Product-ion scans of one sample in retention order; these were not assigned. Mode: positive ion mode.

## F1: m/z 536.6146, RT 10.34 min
90.9768 <75>
129.9942 <59>
136.1117 <72>
137.0513 <68>
183.0691 <114>
226.9512 <132>
243.9378 <75>
262.2552 <88>
265.9633 <234>
271.3169 <59>
310.2307 <70>
310.9357 <62>
335.0824 <64>
357.2484 <72>
365.1991 <62>
368.1335 <93>
495.2526 <70>
520.5607 <75>
528.3223 <94>
533.4030 <102>
534.8333 <82>
536.6150 <1000>

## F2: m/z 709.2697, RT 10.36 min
135.0049 <214>
158.9659 <190>
216.9227 <210>
218.9235 <190>
226.9560 <421>
239.9784 <293>
283.9806 <179>
302.9893 <183>
368.8900 <186>
381.3203 <200>
404.9106 <183>
439.2531 <193>
497.3630 <186>
548.8032 <210>
623.8870 <248>
640.4093 <200>
642.9401 <190>
667.2395 <738>
668.2364 <1000>
669.2478 <624>
707.1560 <193>
709.2797 <197>

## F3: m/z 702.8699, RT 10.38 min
109.1003 <69>
158.9624 <155>
184.0752 <188>
200.9551 <65>
226.9531 <1000>
249.2632 <65>
262.1157 <81>
284.2993 <69>
294.9398 <224>
311.2587 <58>
336.9182 <79>
337.2786 <224>
338.2763 <106>
339.2871 <66>
362.9298 <305>
363.9323 <67>
430.9150 <119>
487.2641 <69>
518.8004 <55>
560.5148 <76>
574.3130 <57>
598.7973 <68>

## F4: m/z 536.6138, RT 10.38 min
129.9894 <68>
135.0009 <109>
195.0479 <67>
197.9742 <146>
200.9557 <92>
226.9493 <65>
239.2482 <84>
244.9303 <81>
256.2652 <103>
262.2575 <54>
282.2794 <90>
283.3237 <65>
326.3493 <60>
327.1443 <73>
334.1467 <76>
349.0839 <87>
353.9458 <86>
379.1820 <78>
505.2858 <68>
532.1902 <75>
533.3203 <71>
536.6147 <1000>

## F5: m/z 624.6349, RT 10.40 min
135.0064 <250>
137.0537 <224>
158.9680 <189>
184.0722 <186>
197.9857 <280>
200.9557 <239>
216.9259 <352>
226.9566 <943>
240.9320 <220>
270.9859 <182>
311.2975 <246>
327.1191 <197>
336.9392 <186>
340.3514 <341>
341.3629 <273>
356.3650 <224>
427.2484 <205>
558.5783 <224>
586.8577 <197>
608.8126 <189>
622.0359 <273>
624.6314 <1000>

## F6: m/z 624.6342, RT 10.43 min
135.0018 <334>
175.0378 <190>
200.9539 <208>
218.9235 <412>
226.9552 <1000>
243.9440 <201>
264.1270 <208>
282.3164 <232>
294.9447 <250>
311.2981 <359>
312.2953 <183>
312.8724 <387>
326.9104 <187>
340.3523 <447>
352.9207 <215>
352.9506 <278>
369.3106 <236>
378.9340 <194>
493.3411 <239>
520.5834 <218>
622.4264 <201>
624.6316 <680>

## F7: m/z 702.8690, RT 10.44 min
158.9642 <122>
184.0747 <264>
185.0753 <72>
200.9567 <55>
226.9531 <1000>
270.9826 <61>
279.2693 <76>
294.9396 <146>
294.9885 <55>
337.2796 <158>
338.2806 <73>
339.2903 <79>
362.9325 <203>
363.9364 <60>
364.2690 <68>
364.9395 <67>
365.2790 <72>
430.9139 <80>
462.8232 <63>
479.3450 <56>
535.7958 <56>
559.5130 <57>

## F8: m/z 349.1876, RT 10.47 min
135.0989 <242>
145.0083 <174>
226.0388 <146>
233.1160 <196>
291.2065 <182>
303.1833 <196>
319.1378 <132>
347.1901 <153>
347.2568 <100>
349.1846 <1000>

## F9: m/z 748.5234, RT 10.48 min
146.0022 <325>
158.9659 <319>
164.0092 <429>
184.0744 <1000>
185.0785 <314>
195.0118 <335>
200.9527 <304>
209.0864 <314>
226.9522 <550>
270.9821 <435>
329.9689 <298>
336.9291 <382>
349.9248 <304>
474.9759 <456>
480.9760 <304>
611.5411 <419>
705.4830 <398>
706.5029 <304>
709.3661 <429>
745.5255 <340>
746.5044 <340>
748.5273 <382>

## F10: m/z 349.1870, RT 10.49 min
124.0767 <218>
242.0577 <172>
255.0655 <142>
305.1687 <169>
308.0403 <134>
315.1506 <123>
347.1901 <176>
347.2568 <260>
349.1850 <1000>

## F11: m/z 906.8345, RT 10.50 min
158.9694 <145>
226.9560 <333>
284.9205 <135>
294.9456 <118>
326.0689 <140>
362.9341 <254>
404.9226 <126>
430.9181 <1000>
431.9317 <123>
454.8556 <116>
498.9097 <451>
499.9006 <123>
502.8864 <116>
529.8696 <121>
566.9023 <535>
572.8784 <128>
634.8790 <121>
637.3056 <153>
686.9510 <185>
786.0081 <128>
795.1237 <145>
837.6027 <118>

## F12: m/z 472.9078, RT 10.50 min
133.9816 <339>
135.0018 <299>
158.9705 <276>
172.1168 <190>
200.9523 <1000>
201.9680 <333>
226.0627 <402>
226.9555 <598>
265.9608 <305>
268.9258 <241>
270.9841 <339>
271.0285 <259>
271.9860 <287>
310.9322 <264>
335.1261 <213>
336.9315 <310>
343.1709 <351>
387.1329 <270>
412.3289 <236>
415.8117 <247>
466.8695 <305>
471.3271 <506>

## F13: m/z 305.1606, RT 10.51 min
91.0540 <699>
92.0583 <265>
116.9920 <307>
161.0019 <404>
212.2384 <319>
276.1572 <295>
288.2255 <283>
290.1716 <169>
305.1603 <1000>

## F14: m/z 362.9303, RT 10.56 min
91.9819 <212>
158.9639 <1000>
159.0232 <69>
162.0592 <207>
226.9571 <478>
227.9639 <246>
229.0589 <162>
230.0540 <271>
300.9005 <251>
361.1637 <84>
361.4285 <113>

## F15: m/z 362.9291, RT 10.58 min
90.9782 <418>
146.0936 <236>
152.1080 <240>
158.9655 <1000>
159.1010 <163>
159.9707 <221>
161.0827 <231>
179.0656 <202>
195.0896 <207>
208.1723 <202>
226.9568 <615>
237.1258 <207>
273.1459 <221>
291.7672 <154>
300.8902 <178>
345.1092 <125>
361.1485 <245>

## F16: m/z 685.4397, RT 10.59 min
150.1272 <158>
158.9689 <163>
163.1200 <152>
165.0549 <160>
200.9567 <128>
226.9595 <179>
244.9895 <150>
277.0641 <128>
279.1218 <139>
305.1826 <147>
305.2522 <134>
325.2321 <128>
336.9319 <131>
339.0468 <136>
366.9001 <144>
375.2317 <168>
434.8885 <158>
437.1908 <155>
488.8469 <174>
505.8855 <152>
533.8444 <142>
685.4376 <1000>

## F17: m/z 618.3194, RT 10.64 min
104.1135 <57>
200.9528 <111>
203.0017 <71>
226.9488 <56>
300.1346 <59>
315.0609 <141>
316.0627 <87>
317.0544 <124>
333.0700 <418>
334.0694 <130>
335.0745 <98>
336.0736 <71>
350.2040 <60>
459.3062 <68>
521.1512 <56>
521.2285 <1000>
521.3102 <58>
522.2348 <159>
523.2288 <445>
524.2311 <82>
577.2838 <56>
579.2885 <149>

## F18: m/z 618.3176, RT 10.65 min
151.1351 <147>
226.9517 <466>
298.9293 <213>
301.0214 <135>
315.0711 <142>
316.0668 <142>
317.0602 <279>
333.0712 <498>
334.0682 <221>
335.0654 <262>
335.2718 <142>
336.9210 <189>
408.8809 <137>
496.3294 <154>
521.2299 <1000>
522.2275 <510>
523.2265 <412>
524.2316 <311>
577.2911 <201>
578.3059 <150>
616.4478 <208>
616.5913 <154>

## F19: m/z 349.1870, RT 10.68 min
150.1312 <322>
292.9582 <224>
333.1497 <328>
347.1809 <448>
347.2198 <253>
347.3422 <236>
349.1852 <1000>

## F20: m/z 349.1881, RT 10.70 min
123.0904 <206>
152.1055 <99>
230.0631 <234>
262.2414 <156>
347.2666 <149>
349.1872 <1000>

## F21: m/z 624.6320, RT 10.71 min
158.9611 <318>
170.9699 <289>
175.0351 <341>
200.0718 <318>
218.9226 <295>
226.9522 <931>
232.9215 <416>
254.2880 <462>
282.3209 <439>
301.2044 <318>
311.2970 <295>
312.3059 <306>
340.3648 <769>
341.3593 <289>
359.3920 <341>
410.9036 <330>
429.8398 <289>
434.9024 <330>
621.4933 <306>
622.4413 <526>
622.6201 <283>
624.6314 <1000>

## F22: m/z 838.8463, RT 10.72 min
135.0018 <295>
158.9680 <180>
174.9404 <186>
176.1480 <214>
184.0776 <180>
207.9914 <183>
218.9353 <200>
226.9522 <851>
294.9436 <329>
362.9293 <726>
381.3009 <183>
430.9215 <1000>
431.9207 <295>
433.9137 <180>
450.8618 <214>
451.8766 <210>
498.9044 <712>
647.9456 <193>
693.8222 <193>
702.8734 <176>
771.5957 <193>
777.6110 <193>

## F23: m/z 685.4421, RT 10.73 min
150.1263 <283>
158.9657 <246>
189.0083 <293>
189.1397 <335>
218.9235 <272>
226.9550 <764>
239.9674 <325>
277.9626 <272>
279.0786 <304>
294.9338 <298>
311.1358 <288>
332.3048 <293>
390.8619 <293>
411.1175 <345>
430.9086 <251>
434.8885 <278>
447.9002 <246>
480.2735 <267>
530.8322 <257>
644.4094 <414>
683.4342 <345>
685.4381 <1000>

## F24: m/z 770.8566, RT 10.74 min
78.8848 <133>
150.1290 <141>
158.9626 <245>
183.0880 <98>
184.0731 <539>
184.1059 <100>
195.0062 <114>
226.9539 <858>
226.9973 <104>
227.9597 <108>
277.1403 <102>
294.9354 <422>
337.2791 <129>
340.2902 <112>
362.9293 <1000>
363.9340 <143>
413.2764 <104>
430.9219 <428>
587.5328 <112>
668.7281 <116>
701.3915 <100>
709.5242 <164>

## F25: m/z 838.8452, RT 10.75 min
86.9005 <165>
158.9670 <318>
175.1326 <251>
183.0934 <223>
208.0000 <180>
226.8055 <159>
226.9541 <1000>
227.0003 <165>
227.9549 <168>
294.9394 <422>
362.9285 <884>
364.9520 <168>
430.9187 <951>
490.9261 <196>
498.9092 <532>
519.8753 <199>
566.8980 <303>
661.0715 <174>
771.5847 <177>
783.5439 <177>
790.2264 <165>
836.6896 <171>

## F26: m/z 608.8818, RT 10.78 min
132.9856 <144>
135.0034 <195>
158.9696 <195>
159.1361 <109>
200.9544 <1000>
201.9686 <99>
226.9650 <144>
249.1626 <99>
256.9666 <99>
265.9685 <174>
267.9802 <146>
270.9760 <339>
302.2104 <114>
325.3254 <185>
326.3349 <131>
331.8877 <103>
336.9328 <230>
359.1958 <120>
362.9292 <103>
394.8578 <105>
404.9346 <99>
412.8343 <99>

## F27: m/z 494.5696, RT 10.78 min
158.9604 <121>
159.9682 <137>
184.9968 <134>
201.9313 <149>
208.0775 <134>
230.9393 <155>
232.1446 <109>
242.2979 <193>
246.9872 <143>
283.9169 <62>
308.9106 <186>
312.8724 <118>
331.8950 <186>
356.1696 <84>
357.1506 <255>
367.3130 <155>
377.8655 <130>
381.3048 <109>
454.2574 <146>
464.5117 <127>
491.8658 <62>
494.5663 <1000>

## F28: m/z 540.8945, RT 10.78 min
129.9886 <181>
134.0185 <142>
135.0039 <470>
158.9680 <139>
200.9543 <1000>
202.9563 <142>
226.9534 <404>
235.9994 <133>
265.9576 <135>
269.9974 <130>
270.9695 <160>
291.2643 <175>
307.1606 <148>
473.2426 <120>
475.1928 <139>
478.3129 <126>
481.5217 <142>
492.5457 <117>
494.5575 <114>
520.5471 <114>
538.6263 <205>
539.2686 <148>

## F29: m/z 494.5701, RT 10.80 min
135.0018 <62>
158.9655 <115>
220.9541 <102>
224.9719 <67>
226.2573 <57>
226.9523 <78>
230.9212 <63>
242.2807 <70>
242.9162 <52>
250.1815 <61>
268.3093 <80>
270.2722 <72>
270.9859 <85>
290.1648 <62>
293.2478 <54>
308.9106 <57>
357.1544 <74>
425.2187 <53>
425.3418 <67>
427.2607 <89>
456.0704 <59>
494.5687 <1000>

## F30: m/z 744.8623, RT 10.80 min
129.9919 <301>
153.0101 <265>
158.9696 <546>
164.0164 <326>
184.0750 <740>
185.0807 <291>
200.9532 <1000>
226.9525 <775>
234.1137 <275>
265.9638 <709>
270.9837 <719>
310.1676 <275>
333.9612 <424>
336.9294 <842>
338.9641 <428>
401.9459 <408>
437.2324 <311>
474.9515 <271>
504.8744 <296>
581.0768 <286>
607.4482 <271>
683.5181 <296>

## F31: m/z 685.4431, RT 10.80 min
123.0440 <492>
158.9639 <462>
175.9579 <371>
216.9257 <333>
226.9600 <833>
236.9941 <371>
276.9349 <348>
298.9325 <455>
346.8527 <386>
362.9283 <356>
366.9115 <538>
378.0125 <439>
382.3003 <348>
391.9328 <356>
414.3521 <341>
430.9174 <364>
449.1604 <364>
557.1634 <386>
579.1786 <341>
683.4294 <439>
683.5230 <341>
685.4453 <1000>

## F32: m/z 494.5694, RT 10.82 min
135.0041 <44>
158.9658 <50>
163.1098 <56>
179.0656 <58>
198.0865 <49>
226.9541 <56>
233.1950 <42>
241.9290 <51>
242.2915 <40>
246.9059 <53>
271.3202 <44>
295.0193 <42>
314.9598 <54>
325.1639 <48>
357.1451 <48>
406.2854 <42>
425.1940 <46>
436.5045 <37>
451.3268 <45>
465.7951 <44>
491.7951 <46>
494.5698 <1000>

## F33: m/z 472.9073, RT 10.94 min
109.0671 <375>
129.9881 <823>
135.0045 <1000>
135.0781 <542>
200.9483 <896>
201.9567 <542>
202.9854 <552>
230.9363 <615>
243.1209 <354>
270.9957 <385>
278.9323 <469>
299.0874 <406>
345.2312 <469>
348.8980 <323>
407.3330 <406>
422.8294 <354>
426.3562 <584>
458.8542 <438>
470.3998 <636>
471.2617 <334>
471.3719 <500>
471.4025 <552>

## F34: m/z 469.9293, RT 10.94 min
116.0703 <171>
121.1002 <125>
126.9937 <151>
129.9874 <1000>
130.9929 <237>
151.1424 <171>
158.9653 <240>
159.0182 <59>
198.1005 <141>
198.1454 <112>
198.1762 <99>
198.9657 <135>
200.9501 <316>
206.0614 <181>
226.9493 <171>
259.1181 <158>
262.9283 <115>
268.8638 <184>
303.1972 <102>
349.1360 <115>
401.2785 <230>
467.5514 <151>

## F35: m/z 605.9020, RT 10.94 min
90.9806 <194>
129.9881 <314>
132.9952 <172>
158.9636 <197>
197.9773 <228>
200.9549 <1000>
226.9515 <597>
227.9578 <141>
232.9124 <166>
249.1626 <219>
259.9293 <157>
265.9678 <575>
266.9627 <215>
277.2099 <185>
288.1343 <203>
336.9309 <280>
337.9227 <145>
379.9148 <163>
502.8819 <157>
516.9299 <163>
517.3780 <157>
603.3975 <148>

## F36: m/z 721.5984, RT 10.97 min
158.9671 <343>
200.9596 <191>
226.9546 <1000>
227.9578 <201>
265.9576 <187>
270.9760 <343>
294.9375 <184>
297.1356 <265>
312.0457 <180>
370.2137 <187>
379.9152 <311>
430.9137 <240>
446.8975 <353>
447.9084 <594>
448.9321 <247>
451.0055 <223>
518.9681 <205>
631.0808 <187>
672.8310 <184>
683.4177 <293>
718.7942 <184>
719.5938 <431>

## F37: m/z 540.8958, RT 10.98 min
129.9903 <182>
135.0023 <242>
158.9599 <93>
189.1397 <92>
198.9474 <95>
200.9523 <770>
203.0017 <93>
226.9562 <165>
264.2701 <1000>
265.2715 <477>
266.2757 <153>
266.9094 <125>
270.9889 <148>
282.2799 <160>
283.2892 <162>
337.1877 <88>
341.1571 <88>
348.8980 <85>
480.8407 <83>
492.5406 <92>
520.5168 <122>
537.6216 <150>

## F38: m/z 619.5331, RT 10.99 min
158.9655 <276>
160.9666 <212>
181.0792 <220>
193.0740 <248>
200.9557 <276>
219.1709 <268>
242.9472 <216>
265.9603 <184>
282.3162 <184>
283.3203 <216>
289.1129 <232>
351.0276 <216>
358.1857 <252>
394.9923 <244>
412.8423 <184>
417.7213 <208>
482.9071 <180>
544.8212 <200>
556.8393 <204>
571.4930 <236>
617.3821 <248>
619.5300 <1000>

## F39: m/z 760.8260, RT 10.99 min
150.1312 <280>
183.0941 <290>
184.0807 <1000>
216.9227 <299>
223.1292 <280>
226.9544 <645>
270.9597 <257>
270.9892 <378>
417.9369 <280>
422.8932 <374>
489.9052 <257>
490.8714 <411>
494.5681 <710>
495.7709 <266>
498.9092 <397>
608.8814 <262>
623.5391 <262>
625.8671 <257>
654.9147 <308>
670.8295 <318>
682.8052 <290>
694.8133 <318>

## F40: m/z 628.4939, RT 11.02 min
150.1263 <112>
158.9635 <413>
161.0221 <103>
162.0466 <110>
200.9530 <273>
216.9281 <222>
218.9252 <204>
226.9566 <430>
227.9608 <92>
295.1492 <114>
298.9222 <97>
308.9246 <92>
316.2716 <144>
352.9094 <103>
356.3612 <120>
366.9050 <133>
379.9303 <99>
420.8470 <99>
560.5050 <1000>
561.5115 <398>
562.5191 <110>
569.5203 <142>

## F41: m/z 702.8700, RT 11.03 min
123.1235 <43>
125.0009 <51>
135.0018 <45>
158.9641 <84>
184.0757 <71>
185.0798 <52>
226.9523 <1000>
227.9567 <47>
285.1422 <43>
294.9399 <181>
326.9211 <54>
331.1884 <48>
337.2842 <113>
362.9311 <216>
363.9366 <65>
418.2706 <43>
430.9202 <129>
438.1942 <45>
539.8343 <47>
549.7985 <44>
664.9713 <51>
699.6216 <43>

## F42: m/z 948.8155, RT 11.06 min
90.9844 <391>
132.9837 <404>
135.0041 <494>
158.9705 <577>
216.9257 <391>
226.9498 <686>
268.9617 <327>
336.9246 <468>
362.9203 <327>
401.9358 <1000>
430.9184 <410>
469.9256 <365>
472.9074 <814>
475.3360 <321>
498.9157 <327>
541.9020 <410>
561.5219 <327>
586.6021 <423>
602.5873 <321>
604.5969 <359>
620.5411 <321>
771.8113 <333>

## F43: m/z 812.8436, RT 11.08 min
150.1282 <1000>
151.1343 <241>
158.9719 <138>
216.9222 <185>
226.9489 <302>
265.9576 <136>
275.1758 <159>
362.9278 <300>
381.2931 <215>
404.9159 <141>
406.9556 <258>
430.9274 <187>
472.9123 <192>
605.9972 <143>
608.8892 <335>
619.5400 <211>
699.7112 <141>
725.5462 <143>
731.8265 <178>
741.8748 <185>
810.5462 <141>
810.6014 <208>

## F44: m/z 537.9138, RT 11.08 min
117.0264 <204>
129.9905 <609>
158.9719 <418>
197.9735 <253>
200.9508 <1000>
226.9542 <489>
249.1092 <213>
264.2703 <591>
265.2861 <284>
266.9842 <218>
268.3028 <236>
336.9246 <200>
349.2066 <200>
370.8727 <244>
381.8763 <196>
401.2665 <213>
406.9154 <196>
424.9109 <347>
492.5449 <222>
493.5577 <213>
521.5511 <258>
535.9387 <302>

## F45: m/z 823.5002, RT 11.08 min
158.9642 <784>
216.9169 <185>
226.9531 <1000>
227.9608 <139>
229.1192 <161>
270.1577 <173>
336.9466 <157>
339.2960 <145>
362.9224 <161>
406.9556 <154>
410.8552 <142>
430.9084 <157>
439.1321 <157>
443.9287 <164>
495.5671 <167>
615.1391 <191>
619.5288 <333>
620.5375 <302>
666.8406 <164>
671.2729 <213>
763.5543 <142>
796.6002 <148>

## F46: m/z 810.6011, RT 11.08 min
109.1398 <219>
150.1281 <1000>
158.9630 <419>
173.0528 <269>
184.0714 <473>
207.9991 <240>
226.9537 <308>
265.9615 <391>
266.9712 <373>
270.9853 <233>
286.9868 <211>
294.9370 <283>
329.2354 <211>
336.9348 <380>
362.9341 <437>
404.9139 <233>
465.3700 <211>
566.8779 <208>
582.8773 <351>
751.5257 <262>
808.5881 <251>
810.5983 <477>

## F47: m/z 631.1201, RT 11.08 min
129.9828 <76>
135.0041 <70>
136.1117 <89>
158.9648 <204>
174.9930 <92>
216.9257 <86>
226.9516 <1000>
228.9626 <79>
233.0886 <109>
264.2790 <68>
294.9325 <170>
298.9342 <100>
427.1661 <73>
451.3860 <86>
510.5605 <90>
559.8678 <87>
560.4990 <70>
599.4111 <81>
614.5814 <79>
628.3839 <76>
629.5269 <71>
631.1205 <74>

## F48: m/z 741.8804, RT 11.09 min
129.9874 <196>
197.9801 <232>
200.9541 <508>
226.9539 <1000>
265.9635 <776>
287.2397 <228>
311.9297 <188>
334.9403 <188>
336.9272 <728>
361.2771 <212>
362.9208 <188>
378.9185 <188>
401.9502 <408>
404.9158 <200>
437.8818 <200>
472.9164 <320>
473.9138 <264>
494.5815 <216>
599.5280 <196>
671.5823 <208>
681.4225 <228>
702.4777 <192>

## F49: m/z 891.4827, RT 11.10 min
129.9896 <117>
134.9995 <82>
202.9563 <74>
226.9532 <1000>
227.9548 <88>
244.9428 <92>
265.9717 <98>
294.9372 <298>
362.9252 <165>
381.2931 <82>
430.9196 <88>
472.9092 <75>
482.1945 <75>
550.4706 <88>
566.8846 <82>
570.8652 <85>
573.9411 <80>
601.5422 <100>
609.8640 <78>
619.5598 <91>
621.5394 <88>
675.5905 <74>

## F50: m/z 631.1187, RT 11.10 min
61.0223 <105>
134.0922 <84>
158.9649 <432>
200.9454 <84>
218.9264 <99>
221.1317 <116>
226.9533 <1000>
227.9639 <86>
243.9222 <82>
250.1563 <138>
291.0775 <123>
294.9448 <103>
324.8804 <86>
353.9308 <116>
359.1355 <84>
362.9435 <103>
378.9108 <88>
461.1720 <101>
560.2399 <92>
598.4029 <118>
628.6284 <95>
631.1223 <142>

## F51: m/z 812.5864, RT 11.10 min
150.1280 <1000>
151.1319 <263>
208.0058 <151>
216.9198 <123>
218.9278 <126>
265.9594 <128>
270.9804 <128>
333.9467 <240>
401.9326 <137>
404.9241 <135>
474.9568 <149>
540.8958 <240>
542.9078 <151>
566.9031 <140>
608.8890 <258>
610.9260 <146>
612.9199 <179>
634.5553 <123>
673.8873 <133>
676.8864 <126>
768.8727 <137>
810.6105 <281>

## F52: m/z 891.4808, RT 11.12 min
157.1190 <80>
158.9641 <160>
176.9731 <89>
186.9918 <77>
226.9544 <1000>
227.9590 <86>
237.1105 <73>
270.9793 <132>
294.9444 <140>
362.9283 <73>
395.0516 <85>
401.9565 <98>
415.9700 <82>
434.9009 <82>
462.2026 <70>
469.9277 <77>
540.8521 <80>
571.1791 <74>
593.3214 <98>
619.5400 <73>
619.6094 <86>
846.6353 <77>

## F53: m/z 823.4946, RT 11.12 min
150.1287 <130>
158.9650 <634>
165.1521 <123>
184.0687 <143>
198.9727 <133>
200.9567 <284>
223.1636 <151>
226.9527 <1000>
236.9910 <125>
255.9658 <153>
308.2289 <138>
362.9340 <135>
395.9224 <123>
427.1044 <120>
427.3224 <125>
430.9203 <210>
579.4229 <143>
620.5689 <179>
638.8539 <133>
667.8071 <146>
763.5511 <148>
821.5528 <153>

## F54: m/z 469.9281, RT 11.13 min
100.0080 <31>
128.9547 <234>
129.9931 <1000>
130.9854 <104>
158.9666 <240>
197.9767 <568>
200.9568 <411>
203.1151 <62>
221.9729 <156>
226.9493 <391>
238.0553 <203>
265.9651 <333>
266.3017 <62>
269.0401 <245>
311.1533 <198>
331.8805 <276>
356.1809 <198>
404.2941 <73>
413.2306 <167>
420.8633 <292>
422.8335 <229>
424.2056 <307>

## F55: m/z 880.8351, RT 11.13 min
226.9521 <1000>
283.1126 <461>
283.1361 <469>
284.9272 <492>
286.9109 <469>
367.1681 <398>
402.9027 <461>
430.9295 <469>
469.9522 <484>
537.9072 <656>
540.8967 <922>
608.8766 <664>
619.5378 <430>
677.8478 <391>
677.8908 <414>
744.8734 <391>
770.8164 <648>
794.5793 <398>
796.5553 <453>
811.5903 <797>
864.6001 <398>
877.6797 <406>

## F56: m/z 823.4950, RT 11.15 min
150.1274 <178>
158.9667 <647>
160.9716 <192>
184.0763 <346>
185.0835 <188>
185.9997 <205>
226.9545 <1000>
228.9595 <171>
309.9994 <209>
362.9359 <205>
400.1948 <192>
430.9381 <219>
434.8843 <192>
495.5759 <178>
530.8596 <199>
561.8332 <178>
570.8849 <199>
619.5284 <558>
685.4183 <219>
685.4553 <205>
694.8028 <192>
810.5122 <175>

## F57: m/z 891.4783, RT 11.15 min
226.9534 <1000>
227.9550 <81>
228.9565 <79>
269.1445 <94>
294.9421 <530>
295.9442 <139>
339.0504 <112>
353.1039 <89>
362.9266 <112>
420.9164 <76>
461.3644 <76>
498.9043 <101>
511.9150 <91>
606.0168 <127>
621.5330 <94>
643.7729 <81>
691.8315 <87>
709.4843 <94>
738.8477 <81>
822.5956 <79>
835.7663 <77>
858.3673 <76>

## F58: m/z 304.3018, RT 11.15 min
91.0564 <1000>
92.0563 <864>
212.2471 <675>
268.9585 <338>
276.1605 <662>
289.1487 <648>
302.7815 <230>

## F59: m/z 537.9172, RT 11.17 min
129.9870 <528>
135.0018 <169>
158.9650 <172>
193.9266 <201>
197.9813 <183>
200.9535 <1000>
213.1725 <183>
264.2725 <232>
265.9642 <313>
291.1624 <180>
320.3086 <239>
329.1596 <197>
331.1268 <187>
478.2476 <218>
479.3363 <180>
492.5457 <236>
492.5811 <172>
494.5331 <373>
495.5180 <211>
520.5636 <260>
534.7921 <208>
535.5747 <201>

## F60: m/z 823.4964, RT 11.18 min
137.0607 <159>
158.9650 <417>
184.0722 <194>
200.9614 <129>
226.1106 <129>
226.9563 <1000>
227.9608 <144>
278.9888 <176>
294.9270 <221>
362.9359 <186>
412.8787 <139>
413.8822 <127>
426.2083 <144>
430.9169 <124>
490.8335 <131>
503.8790 <127>
576.8580 <159>
634.8762 <129>
640.9130 <139>
744.8211 <139>
763.5750 <161>
786.8062 <136>

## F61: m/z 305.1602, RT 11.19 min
91.0558 <1000>
135.1359 <275>
137.0583 <468>
212.2364 <624>
305.1601 <945>

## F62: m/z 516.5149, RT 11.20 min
107.0726 <471>
107.9662 <361>
132.9906 <336>
135.0079 <1000>
158.9621 <790>
174.9417 <387>
175.0325 <454>
175.9539 <403>
200.9539 <378>
216.9169 <403>
226.9572 <639>
243.9378 <378>
265.9641 <420>
267.9867 <319>
270.3212 <294>
294.9475 <277>
368.1870 <395>
422.8172 <353>
455.2377 <462>
474.4686 <319>
513.4409 <311>
516.5161 <899>

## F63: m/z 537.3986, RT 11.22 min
90.9787 <262>
124.0527 <193>
129.9894 <238>
158.9655 <221>
197.9746 <201>
200.9531 <254>
203.0697 <275>
208.9483 <168>
226.9540 <529>
254.2778 <184>
265.9711 <246>
295.1628 <266>
338.2117 <188>
347.1345 <229>
352.9393 <209>
391.9053 <254>
423.2388 <213>
441.2198 <180>
482.5092 <168>
495.5347 <287>
535.3353 <197>
537.4050 <1000>

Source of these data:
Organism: Homo sapiens
Mass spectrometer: maXis
Study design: Longitudinal sputum samples from cystic fibrosis patients were profiled by untargeted LC-MS/MS to see how the sputum metabolome changes through pulmonary exacerbation, treatment and stable periods. The design also examines patient-to-patient variation, including one patient followed over several exacerbations.
Sample: clinical group: cystic fibrosis; material: sputum; extract: ethyl acetate then methanol; method: Bruker maXis qTOF, positive mode, LC-MS/MS
Data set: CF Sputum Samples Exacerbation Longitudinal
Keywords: cystic fibrosis, sputum
